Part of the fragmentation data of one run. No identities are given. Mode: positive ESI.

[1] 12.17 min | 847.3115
m/z | интенсивность
--- | ---
315.116 | 4
336.988 | 4
343.108 | 11
355.084 | 15
373.178 | 5
390.365 | 5
390.972 | 9
468.319 | 5
468.837 | 12
469.157 | 61
486.906 | 5
487.163 | 9
504.123 | 10
504.343 | 5
504.681 | 6
505.119 | 19
571.174 | 3
583.182 | 3
600.566 | 3
601.164 | 5
617.831 | 3
618.319 | 17
618.594 | 10
619.092 | 31
619.688 | 3
714.031 | 4
715.269 | 23
731.837 | 8
732.648 | 12
732.954 | 21
733.275 | 8
774.146 | 5
811.377 | 5
828.929 | 4
829.367 | 100
830.431 | 4

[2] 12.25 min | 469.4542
m/z | интенсивность
--- | ---
173.035 | 2
223.018 | 2
229.084 | 3
241.068 | 23
242.072 | 5
355.085 | 100
356.094 | 11
373.395 | 2
374.229 | 2
376.226 | 3
377.881 | 2
409.391 | 3
409.713 | 3
410.015 | 4

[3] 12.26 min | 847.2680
m/z | интенсивность
--- | ---
240.971 | 5
342.700 | 5
343.024 | 13
355.196 | 13
373.127 | 7
390.373 | 8
390.693 | 5
391.049 | 5
451.115 | 11
457.875 | 4
467.932 | 5
469.152 | 39
487.200 | 12
504.665 | 8
505.127 | 23
545.751 | 4
546.020 | 4
583.183 | 5
600.197 | 4
617.696 | 5
618.263 | 6
618.824 | 18
619.115 | 23
659.832 | 6
679.192 | 4
714.946 | 6
715.340 | 27
731.955 | 6
732.598 | 12
732.926 | 11
733.279 | 5
774.220 | 26
775.370 | 8
811.122 | 4
828.900 | 12
829.408 | 100

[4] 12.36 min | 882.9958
m/z | интенсивность
--- | ---
241.063 | 2
336.919 | 2
343.046 | 5
355.054 | 18
360.282 | 2
373.076 | 3
374.064 | 2
468.371 | 3
469.194 | 100
470.204 | 5
483.365 | 2
485.054 | 3
485.853 | 2
487.234 | 5
505.087 | 2
505.256 | 2
547.097 | 2
597.217 | 2
600.839 | 2
601.174 | 4
618.805 | 3
619.134 | 5
679.245 | 2
685.242 | 4
733.227 | 4
734.003 | 2
793.258 | 2
829.041 | 3
829.421 | 18
863.495 | 2
865.844 | 3

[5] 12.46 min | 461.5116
m/z | интенсивность
--- | ---
173.001 | 4
289.008 | 4
305.097 | 3
315.251 | 4
316.213 | 13
317.221 | 4
333.278 | 3
334.090 | 4
338.096 | 8
338.380 | 3
339.063 | 7
353.113 | 8
368.098 | 5
369.104 | 5
386.132 | 5
389.123 | 6
390.101 | 3
394.032 | 3
395.106 | 37
396.103 | 9
397.160 | 3
402.700 | 3
404.122 | 8
405.138 | 15
415.330 | 4
423.656 | 4
425.194 | 6
442.309 | 5
443.270 | 3
445.196 | 11
448.986 | 5
451.150 | 49
451.675 | 25
452.167 | 100
453.132 | 32
454.182 | 6

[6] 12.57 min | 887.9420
m/z | интенсивность
--- | ---
269.153 | 6
383.158 | 73
384.114 | 11
395.179 | 3
413.131 | 2
425.222 | 4
455.171 | 100
456.180 | 20
457.144 | 5
485.182 | 4
509.057 | 3
510.144 | 2
527.174 | 19
528.227 | 3
529.160 | 4
641.233 | 18
642.219 | 7
643.310 | 2
755.327 | 24
756.358 | 7
757.427 | 4
773.367 | 33
774.413 | 12
775.353 | 5
869.428 | 17
870.497 | 9
871.402 | 2

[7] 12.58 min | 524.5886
m/z | интенсивность
--- | ---
240.092 | 5
241.109 | 3
258.239 | 5
308.960 | 3
313.277 | 100
314.264 | 28
327.173 | 4
328.149 | 4
331.165 | 15
331.304 | 5
357.664 | 8
358.142 | 7
359.195 | 94
359.698 | 44
360.180 | 17
360.650 | 11
361.156 | 3
361.879 | 3
370.073 | 2
379.209 | 2
381.099 | 3
387.122 | 3
389.139 | 5
406.145 | 5
431.241 | 3
439.122 | 2
446.741 | 2
461.276 | 6
478.093 | 4
479.172 | 11
480.218 | 3
481.191 | 5
482.294 | 2
484.147 | 3

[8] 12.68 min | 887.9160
m/z | интенсивность
--- | ---
269.116 | 6
341.125 | 3
383.181 | 57
384.215 | 9
425.182 | 4
453.168 | 6
455.222 | 100
456.199 | 27
457.323 | 2
485.172 | 5
509.170 | 3
527.199 | 16
528.233 | 3
641.273 | 18
642.224 | 7
755.332 | 23
756.279 | 5
757.380 | 2
771.316 | 2
773.359 | 32
774.374 | 12
775.380 | 4
869.399 | 15
870.401 | 6
871.342 | 2

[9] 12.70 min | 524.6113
m/z | интенсивность
--- | ---
282.072 | 17
285.054 | 17
313.281 | 76
327.165 | 100
328.903 | 14
331.182 | 23
338.100 | 21
340.245 | 19
357.266 | 23
358.218 | 24
358.693 | 26
359.144 | 70
360.201 | 24
361.129 | 14
385.233 | 21
396.386 | 18
411.448 | 19
421.295 | 16
424.407 | 36
461.556 | 14
462.174 | 14
463.269 | 20
465.321 | 22
474.845 | 22
479.255 | 52
481.978 | 18
487.311 | 17
489.263 | 17
493.238 | 21
497.193 | 18
498.476 | 20
505.300 | 66
506.071 | 23
507.052 | 14
507.281 | 39
508.216 | 15

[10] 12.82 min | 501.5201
m/z | интенсивность
--- | ---
213.267 | 2
300.989 | 4
305.132 | 3
375.185 | 2
387.293 | 3
401.147 | 3
417.959 | 3
431.181 | 3
435.522 | 2
438.309 | 2
440.284 | 4
440.999 | 2
444.169 | 5
445.203 | 4
452.156 | 3
453.891 | 2
456.359 | 12
457.127 | 5
457.366 | 3
463.083 | 2
476.651 | 2
479.704 | 3
481.321 | 3
482.355 | 100
483.360 | 40
484.284 | 13
485.061 | 3
485.259 | 5
488.388 | 3
491.992 | 2

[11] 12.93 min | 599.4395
m/z | интенсивность
--- | ---
263.178 | 23
265.242 | 23
271.080 | 27
300.010 | 31
317.134 | 24
321.323 | 26
385.085 | 23
411.395 | 43
412.284 | 24
418.145 | 31
419.194 | 26
443.339 | 27
450.459 | 31
452.201 | 26
457.303 | 38
467.366 | 23
487.315 | 29
489.553 | 22
493.123 | 30
511.156 | 43
514.335 | 33
537.221 | 55
538.369 | 45
539.352 | 23
554.299 | 27
555.175 | 91
556.234 | 37
567.530 | 23
568.054 | 35
570.354 | 32
571.481 | 41
580.346 | 68
581.308 | 100
582.440 | 71
585.834 | 28
590.303 | 33

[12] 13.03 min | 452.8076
m/z | интенсивность
--- | ---
172.215 | 7
184.197 | 4
197.135 | 5
239.160 | 4
268.168 | 5
295.156 | 15
297.094 | 4
302.085 | 4
309.154 | 31
310.352 | 15
311.167 | 9
312.383 | 100
313.317 | 21
324.170 | 4
325.114 | 35
339.151 | 9
383.260 | 5
407.362 | 5
409.128 | 5
410.296 | 23
411.188 | 60
413.120 | 31
430.935 | 4
431.301 | 4
431.695 | 11
432.202 | 13
432.739 | 8
433.275 | 15
434.133 | 12
434.350 | 5
434.872 | 6
435.296 | 17
436.304 | 8
437.344 | 4
449.828 | 4
450.689 | 4

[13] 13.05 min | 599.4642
m/z | интенсивность
--- | ---
251.167 | 13
259.133 | 14
301.135 | 11
325.116 | 15
371.082 | 19
375.262 | 14
429.333 | 11
443.371 | 13
485.366 | 43
486.226 | 17
487.187 | 15
493.152 | 14
509.570 | 17
511.253 | 17
524.649 | 16
525.265 | 15
526.379 | 24
535.275 | 13
544.580 | 10
546.398 | 12
552.151 | 16
554.151 | 20
555.180 | 100
556.286 | 13
563.054 | 12
565.483 | 26
566.553 | 13
577.634 | 13
578.197 | 17
579.468 | 11
580.306 | 61
580.963 | 10
581.296 | 57
582.371 | 59
583.227 | 22
583.427 | 19

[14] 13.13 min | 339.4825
m/z | интенсивность
--- | ---
111.102 | 2
149.169 | 5
157.118 | 3
163.139 | 3
171.114 | 3
181.162 | 4
185.126 | 5
195.132 | 5
205.183 | 7
209.142 | 5
213.198 | 8
223.207 | 5
227.139 | 5
237.121 | 3
241.130 | 12
251.232 | 5
255.139 | 9
269.172 | 7
283.237 | 4
303.301 | 30
304.281 | 10
321.297 | 100
321.859 | 2
322.312 | 18

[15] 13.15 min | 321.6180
m/z | интенсивность
--- | ---
107.135 | 2
109.134 | 8
111.141 | 4
121.138 | 4
123.054 | 4
135.164 | 12
135.993 | 3
149.136 | 8
151.130 | 6
162.993 | 3
163.208 | 5
164.968 | 4
177.117 | 7
181.216 | 2
191.105 | 5
207.150 | 5
219.147 | 2
233.241 | 6
237.181 | 3
247.272 | 2
276.181 | 3
303.289 | 100
304.310 | 25

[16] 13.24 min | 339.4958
m/z | интенсивность
--- | ---
111.097 | 4
120.962 | 2
125.099 | 4
135.103 | 5
139.175 | 4
142.022 | 4
149.046 | 4
157.135 | 3
163.150 | 3
165.897 | 3
171.033 | 4
177.164 | 6
180.956 | 9
185.134 | 6
191.168 | 3
193.209 | 2
195.116 | 3
199.115 | 5
205.156 | 7
213.014 | 8
222.022 | 2
227.160 | 9
237.091 | 9
241.212 | 11
251.269 | 2
255.182 | 8
255.272 | 2
264.207 | 4
269.050 | 3
270.209 | 3
297.296 | 4
303.296 | 37
320.240 | 3
321.284 | 100
322.154 | 6
322.354 | 5

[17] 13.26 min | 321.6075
m/z | интенсивность
--- | ---
109.099 | 16
121.099 | 4
123.119 | 6
125.168 | 6
135.090 | 5
149.137 | 13
151.126 | 4
157.115 | 4
165.096 | 3
179.072 | 9
191.150 | 5
205.029 | 9
219.117 | 3
220.803 | 6
233.178 | 4
235.059 | 4
237.089 | 4
247.191 | 9
283.022 | 3
302.053 | 4
303.222 | 100
304.174 | 12
304.304 | 5

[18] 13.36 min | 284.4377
m/z | интенсивность
--- | ---
102.099 | 35
107.029 | 10
114.116 | 7
116.089 | 19
121.109 | 9
130.106 | 13
135.002 | 9
144.089 | 5
149.132 | 13
157.160 | 4
158.037 | 5
163.063 | 5
167.049 | 4
172.161 | 7
172.996 | 4
177.159 | 10
181.022 | 8
186.220 | 4
195.101 | 4
196.826 | 4
199.058 | 7
200.117 | 13
201.208 | 5
209.208 | 5
213.197 | 7
214.057 | 4
227.166 | 4
228.197 | 10
239.753 | 5
242.228 | 7
247.231 | 58
248.184 | 10
256.219 | 5
261.834 | 5
265.198 | 100
266.190 | 18

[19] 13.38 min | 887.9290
m/z | интенсивность
--- | ---
269.091 | 8
335.243 | 2
383.209 | 91
384.182 | 12
425.244 | 6
453.187 | 2
455.217 | 100
456.204 | 29
457.228 | 4
485.269 | 3
509.228 | 2
527.227 | 17
528.162 | 5
529.259 | 4
575.558 | 3
601.545 | 3
629.539 | 3
630.393 | 2
631.373 | 4
641.198 | 21
642.308 | 10
643.291 | 3
746.514 | 2
755.340 | 24
756.371 | 7
757.354 | 2
773.346 | 40
774.360 | 13
775.362 | 5
859.609 | 6
860.498 | 3
869.402 | 14
870.471 | 5
871.484 | 3
881.668 | 4
882.529 | 4

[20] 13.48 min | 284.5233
m/z | интенсивность
--- | ---
100.137 | 18
102.131 | 69
107.146 | 10
109.131 | 19
111.127 | 20
116.109 | 32
121.073 | 11
130.078 | 17
144.103 | 21
149.120 | 17
151.069 | 8
153.147 | 7
158.100 | 9
163.145 | 10
165.186 | 9
168.022 | 13
172.199 | 11
172.991 | 7
177.107 | 14
178.003 | 14
186.156 | 11
187.000 | 16
213.151 | 10
215.147 | 7
223.116 | 8
228.168 | 7
240.240 | 7
241.086 | 8
247.170 | 37
248.211 | 34
261.845 | 13
262.818 | 13
265.143 | 100
266.186 | 69
267.260 | 9

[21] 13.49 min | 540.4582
m/z | интенсивность
--- | ---
306.764 | 7
307.081 | 6
351.104 | 14
352.090 | 6
360.163 | 14
361.128 | 6
408.658 | 6
417.153 | 8
449.075 | 7
451.014 | 6
465.172 | 15
467.046 | 11
468.993 | 7
474.162 | 22
475.204 | 8
483.148 | 36
484.122 | 11
491.142 | 5
510.249 | 10
511.152 | 8
517.132 | 6
519.168 | 15
520.225 | 8
520.694 | 6
521.178 | 9
522.157 | 20
522.678 | 13
523.150 | 19
523.660 | 12
524.142 | 7
530.154 | 26
530.681 | 10
531.145 | 100
531.651 | 58
532.160 | 72
532.640 | 22

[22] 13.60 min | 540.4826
m/z | интенсивность
--- | ---
262.991 | 9
269.772 | 9
297.085 | 8
307.112 | 8
351.062 | 10
360.023 | 11
361.098 | 8
448.434 | 7
452.678 | 9
455.178 | 7
456.094 | 8
465.173 | 17
466.185 | 7
471.163 | 7
474.055 | 12
482.220 | 9
483.152 | 24
483.718 | 33
484.125 | 15
501.126 | 14
510.058 | 10
516.957 | 7
519.172 | 17
521.602 | 11
522.181 | 14
522.666 | 20
523.209 | 16
524.239 | 7
529.710 | 9
530.210 | 34
530.653 | 18
531.186 | 100
531.619 | 40
532.133 | 56
532.623 | 9
533.148 | 7

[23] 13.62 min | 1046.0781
m/z | интенсивность
--- | ---
311.177 | 15
383.233 | 6
425.206 | 49
426.224 | 14
437.245 | 5
455.237 | 5
511.224 | 7
529.212 | 41
530.225 | 12
539.236 | 52
540.268 | 9
581.202 | 8
611.214 | 100
612.259 | 31
613.210 | 6
626.296 | 4
641.244 | 5
643.239 | 17
667.267 | 4
685.313 | 85
686.301 | 22
687.185 | 4
757.387 | 17
758.371 | 6
797.381 | 7
799.402 | 15
800.347 | 11
871.449 | 15
872.479 | 6
911.517 | 5
913.477 | 18
914.480 | 4
931.459 | 17
932.436 | 6
985.511 | 5
1027.525 | 4

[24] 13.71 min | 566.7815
m/z | интенсивность
--- | ---
341.309 | 70
342.239 | 12
359.249 | 7
385.759 | 2
386.248 | 11
386.797 | 3
387.225 | 100
387.748 | 33
388.215 | 45
388.692 | 15
415.115 | 6
417.208 | 2
433.307 | 4
507.187 | 7
509.138 | 4
511.196 | 3

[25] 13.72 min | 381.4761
m/z | интенсивность
--- | ---
121.022 | 28
132.022 | 72
149.178 | 12
171.116 | 12
177.022 | 29
201.116 | 53
209.051 | 53
209.243 | 91
230.928 | 100
243.054 | 79
247.115 | 28
261.147 | 51
262.084 | 29
271.112 | 5
279.239 | 9
282.021 | 29
286.235 | 6
291.959 | 99
293.236 | 8
311.209 | 51
317.177 | 18
339.271 | 18
343.234 | 39
345.958 | 4
346.241 | 19
350.198 | 4
353.304 | 39
359.755 | 6
363.120 | 74
364.209 | 41
364.679 | 14

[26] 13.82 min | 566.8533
m/z | интенсивность
--- | ---
176.990 | 2
221.155 | 4
269.119 | 2
296.275 | 2
298.373 | 2
309.115 | 2
313.260 | 6
327.146 | 21
341.314 | 17
342.365 | 5
357.013 | 5
357.255 | 4
387.236 | 20
387.717 | 7
388.213 | 13
389.273 | 3
463.321 | 5
492.513 | 2
507.229 | 5
551.316 | 100

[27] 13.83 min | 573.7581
m/z | интенсивность
--- | ---
199.084 | 30
218.084 | 58
236.973 | 22
287.178 | 31
295.235 | 54
300.116 | 29
305.078 | 31
322.179 | 27
325.188 | 61
343.991 | 31
355.241 | 26
390.428 | 48
417.303 | 23
456.148 | 24
460.304 | 20
467.522 | 58
477.711 | 39
483.334 | 28
493.128 | 22
493.740 | 40
496.087 | 31
507.022 | 26
515.244 | 44
529.360 | 77
536.434 | 30
537.358 | 21
539.212 | 42
543.209 | 36
549.180 | 49
553.994 | 29
555.210 | 28
555.838 | 33
556.378 | 22
556.962 | 27
566.089 | 100
566.678 | 70

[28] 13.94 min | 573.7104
m/z | интенсивность
--- | ---
236.964 | 29
247.140 | 19
263.151 | 28
265.219 | 35
273.117 | 24
292.196 | 23
300.361 | 25
323.336 | 19
351.165 | 22
418.459 | 17
426.303 | 17
433.023 | 22
445.272 | 18
447.355 | 29
463.298 | 17
473.523 | 22
489.147 | 19
492.371 | 20
493.306 | 34
517.329 | 19
518.060 | 19
531.233 | 16
532.638 | 17
535.227 | 25
537.426 | 41
538.116 | 34
539.424 | 26
539.972 | 42
543.300 | 21
551.274 | 20
552.960 | 23
554.405 | 42
555.477 | 47
556.368 | 100
557.182 | 30
557.382 | 19

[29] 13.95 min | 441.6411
m/z | интенсивность
--- | ---
131.077 | 18
135.142 | 43
147.118 | 16
151.192 | 17
159.041 | 33
159.960 | 14
163.073 | 27
164.069 | 15
173.158 | 21
175.083 | 15
177.141 | 39
179.166 | 14
187.165 | 42
189.084 | 71
191.152 | 14
203.014 | 20
205.103 | 17
215.199 | 36
229.036 | 30
233.215 | 52
234.076 | 17
235.130 | 35
236.180 | 14
241.137 | 28
255.053 | 13
261.047 | 15
269.223 | 21
273.182 | 23
275.126 | 17
285.223 | 14
287.195 | 96
406.290 | 16
423.315 | 100
424.287 | 21
425.394 | 18
432.272 | 13

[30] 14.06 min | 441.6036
m/z | интенсивность
--- | ---
145.163 | 14
161.096 | 12
180.991 | 13
187.142 | 14
189.136 | 34
191.155 | 13
198.087 | 17
205.150 | 13
211.131 | 13
215.091 | 11
233.131 | 19
235.126 | 16
243.198 | 11
261.044 | 24
269.221 | 18
283.093 | 16
285.101 | 15
287.200 | 34
301.136 | 18
303.116 | 12
313.222 | 11
316.127 | 18
331.216 | 19
340.330 | 11
345.273 | 24
346.231 | 15
357.219 | 16
358.182 | 12
398.272 | 15
405.356 | 15
406.289 | 15
422.372 | 36
423.328 | 100
424.320 | 26
425.257 | 12
437.928 | 13

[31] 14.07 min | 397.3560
m/z | интенсивность
--- | ---
133.029 | 11
159.040 | 15
160.101 | 9
187.106 | 16
188.099 | 7
189.083 | 13
215.156 | 8
227.124 | 18
241.179 | 26
247.164 | 10
251.136 | 14
253.087 | 8
255.227 | 16
256.194 | 7
261.235 | 9
265.227 | 12
268.084 | 10
269.167 | 41
270.161 | 16
271.119 | 9
279.229 | 12
283.246 | 25
293.241 | 30
294.216 | 8
297.164 | 16
307.154 | 18
308.242 | 9
311.239 | 100
312.183 | 26
325.194 | 13
335.192 | 10
352.011 | 12
373.003 | 7
377.284 | 93
378.319 | 61
380.262 | 9

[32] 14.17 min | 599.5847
m/z | интенсивность
--- | ---
223.084 | 13
242.085 | 18
243.142 | 9
269.054 | 10
295.037 | 14
301.147 | 12
367.429 | 9
375.131 | 11
391.395 | 10
409.267 | 11
415.257 | 20
431.210 | 8
443.179 | 13
469.192 | 11
487.334 | 10
501.681 | 10
529.178 | 8
535.290 | 9
537.462 | 18
538.241 | 12
543.307 | 14
553.054 | 9
555.246 | 67
556.367 | 14
562.392 | 10
564.438 | 28
565.301 | 14
580.448 | 100
581.169 | 35
581.436 | 25
582.159 | 13
582.552 | 21
583.451 | 14
588.815 | 21
591.397 | 23
597.341 | 16

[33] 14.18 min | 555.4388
m/z | интенсивность
--- | ---
272.099 | 17
283.118 | 37
298.219 | 66
311.335 | 29
312.366 | 24
327.192 | 21
347.031 | 27
361.257 | 18
371.195 | 35
379.168 | 22
380.265 | 20
408.057 | 31
417.172 | 18
423.215 | 16
470.710 | 17
477.330 | 57
478.365 | 55
479.380 | 54
480.328 | 21
493.294 | 39
502.423 | 18
511.286 | 100
515.180 | 16
520.518 | 73
521.211 | 23
521.469 | 17
534.878 | 20
535.373 | 38
535.712 | 16
536.296 | 61
536.613 | 25
537.303 | 53
538.408 | 55
539.309 | 32
542.147 | 16
550.213 | 28

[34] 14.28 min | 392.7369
m/z | интенсивность
--- | ---
148.997 | 100
149.950 | 10
167.009 | 29
168.035 | 2
259.841 | 6
260.257 | 9
260.995 | 4
262.079 | 2
278.316 | 4
279.065 | 59
279.882 | 3
280.114 | 3
281.126 | 10
376.247 | 3

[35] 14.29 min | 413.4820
m/z | интенсивность
--- | ---
116.067 | 5
128.050 | 3
135.081 | 2
159.084 | 2
170.931 | 5
172.071 | 9
188.962 | 9
199.179 | 3
208.027 | 6
229.913 | 17
239.030 | 2
262.178 | 2
263.042 | 7
267.053 | 2
286.192 | 6
288.165 | 3
300.178 | 2
301.121 | 100
302.042 | 16
309.115 | 2
327.928 | 4
352.147 | 2
353.117 | 2
393.301 | 6
394.181 | 7
394.407 | 2
395.455 | 6
396.468 | 2
405.924 | 4
411.434 | 2

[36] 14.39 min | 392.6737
m/z | интенсивность
--- | ---
113.124 | 11
148.996 | 100
149.974 | 10
157.109 | 2
167.022 | 27
168.012 | 2
172.054 | 3
181.098 | 2
222.272 | 3
223.192 | 5
225.091 | 2
239.138 | 2
247.160 | 4
249.061 | 3
251.020 | 3
253.070 | 3
259.720 | 3
260.121 | 2
260.917 | 6
261.175 | 2
265.020 | 2
267.115 | 8
268.145 | 42
269.110 | 13
279.068 | 42
279.726 | 3
280.071 | 6
281.140 | 11
289.202 | 4
307.086 | 3
309.209 | 3
317.134 | 3
323.097 | 3
333.220 | 4
374.348 | 4
375.228 | 3

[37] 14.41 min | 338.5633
m/z | интенсивность
--- | ---
109.141 | 6
111.119 | 7
114.130 | 4
121.142 | 3
123.150 | 5
125.139 | 6
128.098 | 3
135.148 | 8
139.067 | 5
142.154 | 3
149.129 | 15
151.104 | 4
163.177 | 10
167.113 | 3
177.133 | 9
181.171 | 4
184.140 | 4
191.144 | 7
205.151 | 5
207.012 | 3
209.171 | 2
212.193 | 2
219.205 | 3
226.224 | 5
233.288 | 4
240.203 | 5
247.188 | 4
248.186 | 2
254.197 | 7
268.234 | 3
279.136 | 2
282.226 | 4
303.302 | 85
304.290 | 19
321.284 | 100
322.321 | 25

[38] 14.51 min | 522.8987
m/z | интенсивность
--- | ---
211.095 | 4
227.084 | 3
240.148 | 5
269.147 | 3
270.284 | 99
271.257 | 14
286.128 | 3
291.107 | 3
297.273 | 3
298.310 | 100
299.323 | 27
337.738 | 3
351.146 | 4
357.289 | 6
362.147 | 3
381.241 | 3
393.115 | 6
407.244 | 3
410.303 | 3
420.115 | 3
435.118 | 4
453.119 | 8
454.117 | 3
461.241 | 3
465.318 | 4
468.366 | 7
475.336 | 3
477.346 | 22
478.181 | 5
479.179 | 3
483.321 | 6
484.022 | 4
485.272 | 4
503.514 | 5
504.379 | 6
515.928 | 4

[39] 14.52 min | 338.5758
m/z | интенсивность
--- | ---
107.111 | 7
109.114 | 9
111.141 | 7
123.136 | 5
125.128 | 9
135.157 | 8
137.152 | 3
149.053 | 4
153.095 | 6
163.107 | 6
165.092 | 4
177.067 | 4
179.143 | 3
181.061 | 3
184.175 | 6
191.142 | 7
198.184 | 4
206.994 | 3
212.211 | 4
219.149 | 5
221.215 | 6
226.082 | 6
233.091 | 3
234.147 | 3
237.159 | 3
240.990 | 3
247.206 | 3
254.214 | 6
261.156 | 3
268.263 | 7
282.332 | 6
283.314 | 4
303.294 | 80
304.271 | 13
321.308 | 100
322.293 | 19

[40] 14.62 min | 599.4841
m/z | интенсивность
--- | ---
213.103 | 18
243.022 | 19
271.065 | 16
283.320 | 13
293.084 | 14
305.147 | 18
313.163 | 25
329.223 | 33
333.313 | 19
369.356 | 16
371.278 | 100
372.214 | 24
373.131 | 19
405.128 | 17
411.318 | 13
432.285 | 91
433.306 | 19
453.361 | 22
467.124 | 20
493.195 | 18
506.502 | 49
511.271 | 13
519.005 | 19
537.214 | 19
541.302 | 16
551.897 | 13
555.208 | 44
568.491 | 16
579.249 | 19
579.619 | 18
580.440 | 25
581.244 | 36
582.323 | 51
583.446 | 21
597.295 | 12
597.496 | 25

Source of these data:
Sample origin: Fungi
MS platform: amaZon X
Preparation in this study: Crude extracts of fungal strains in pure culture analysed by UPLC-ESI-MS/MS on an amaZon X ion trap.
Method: UPLC-ESI-MS/MS, amaZon X
Material: crude extract of pure fungal culture
Setting: root endosphere isolate
Study: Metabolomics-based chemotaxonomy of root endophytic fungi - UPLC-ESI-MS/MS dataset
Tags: Endophytes, Fungi
MassIVE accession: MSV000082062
